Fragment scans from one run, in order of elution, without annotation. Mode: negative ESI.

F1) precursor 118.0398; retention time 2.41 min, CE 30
(91.0287 50) (95.9429 6) (100.9241 24) (118.0397 100)

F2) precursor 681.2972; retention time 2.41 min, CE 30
(77.1030 1) (78.9577 55) (285.1263 12) (304.2505 2) (326.3268 1) (407.0216 2) (447.1344 12) (653.3013 35) (653.4139 2) (681.2972 100)

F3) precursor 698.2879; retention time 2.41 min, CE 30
(80.3144 42) (103.1492 48) (187.5941 51) (198.9514 48) (220.7187 100)

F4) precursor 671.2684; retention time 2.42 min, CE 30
(74.5849 2) (153.7163 2) (218.7292 5) (231.0063 3) (322.8713 3) (671.2679 100)

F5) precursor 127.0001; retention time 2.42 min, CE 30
(97.9340 100)

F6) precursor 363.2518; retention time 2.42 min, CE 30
(281.2487 100) (363.2513 21)

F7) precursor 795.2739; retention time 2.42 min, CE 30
(100.9321 27) (115.9195 100) (158.9746 38) (186.0162 2) (240.9303 2) (347.0175 2)

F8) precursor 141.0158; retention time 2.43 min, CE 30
(87.8475 22) (141.0197 100)

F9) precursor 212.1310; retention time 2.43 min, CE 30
(92.0494 31) (136.0428 21) (141.0004 32) (146.0964 42) (148.1122 100) (156.0116 18)

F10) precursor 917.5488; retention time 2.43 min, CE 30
(281.2486 100) (917.5492 12)

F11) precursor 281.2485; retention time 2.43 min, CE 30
(70.3101 1) (281.2486 100)

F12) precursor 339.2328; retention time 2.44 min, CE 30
(163.1120 81) (281.2491 5) (339.2351 100)

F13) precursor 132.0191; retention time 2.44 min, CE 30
(77.0132 100) (91.0288 99)

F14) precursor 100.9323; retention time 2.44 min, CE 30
(99.9246 83) (100.9323 100) (100.9666 1)

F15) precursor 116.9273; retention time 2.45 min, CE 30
(77.0711 1) (90.0083 4) (99.9246 24) (116.9271 100)

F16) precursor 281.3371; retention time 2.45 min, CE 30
(281.1764 1) (281.1903 1) (281.2485 100) (281.3066 1) (281.3232 1) (281.3395 1)

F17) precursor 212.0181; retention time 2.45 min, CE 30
(92.0493 32) (134.0271 6) (136.0426 22) (141.0004 32) (146.0965 50) (148.1122 100) (156.0116 21)

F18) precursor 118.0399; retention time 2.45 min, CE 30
(76.0477 7) (91.0288 52) (100.9245 14) (118.0396 100)

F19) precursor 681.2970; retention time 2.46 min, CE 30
(78.9577 36) (285.1264 8) (385.1787 2) (447.1337 8) (653.3027 27) (681.2970 100)

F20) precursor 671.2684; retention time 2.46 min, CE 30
(74.0794 1) (142.1268 1) (167.8130 1) (219.1126 1) (219.1635 2) (259.1977 1) (312.7409 1) (671.2686 100)

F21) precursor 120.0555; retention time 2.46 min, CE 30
(79.0291 6) (92.1036 5) (120.0555 100)

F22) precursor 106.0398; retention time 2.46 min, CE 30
(74.6059 2) (89.1913 3) (106.0399 100)

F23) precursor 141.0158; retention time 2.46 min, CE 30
(95.3194 74) (128.7814 91) (132.7357 100)

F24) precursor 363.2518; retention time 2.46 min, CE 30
(281.2486 100) (363.2512 18)

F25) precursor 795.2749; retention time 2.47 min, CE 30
(100.9324 28) (115.9195 100) (128.0640 3) (158.9742 33) (229.1840 3) (540.5732 3) (769.3961 3)

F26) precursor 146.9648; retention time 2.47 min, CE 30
(73.3107 100) (82.9529 86) (83.5515 90)

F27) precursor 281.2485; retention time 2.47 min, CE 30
(70.3103 1) (281.2486 100)

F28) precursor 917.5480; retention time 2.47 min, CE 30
(214.0311 5) (214.0565 6) (281.2487 100) (281.2844 2) (917.5447 9)

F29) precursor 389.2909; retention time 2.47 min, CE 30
(71.2726 40) (80.5732 42) (201.1862 53) (205.6714 55) (218.7417 100) (241.6764 48)

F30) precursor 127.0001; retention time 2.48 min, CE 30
(70.9529 84) (73.0051 83) (79.9052 100) (82.0987 88) (87.8755 82) (90.0509 91) (97.0106 94) (97.8547 86) (102.0416 90) (112.0619 82)

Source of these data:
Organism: Homo sapiens
Instrument: Thermo Q Exactive HF hybrid Orbitrap
Preparation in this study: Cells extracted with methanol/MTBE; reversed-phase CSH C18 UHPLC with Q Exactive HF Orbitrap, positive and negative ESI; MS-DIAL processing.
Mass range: lowmz
Method: reversed phase C18, negative mode
Time: 12 days
Genotype: HADHA mutant
Treatment: fatty acid supplementation
Material: iPSC-derived cardiomyocytes
Study: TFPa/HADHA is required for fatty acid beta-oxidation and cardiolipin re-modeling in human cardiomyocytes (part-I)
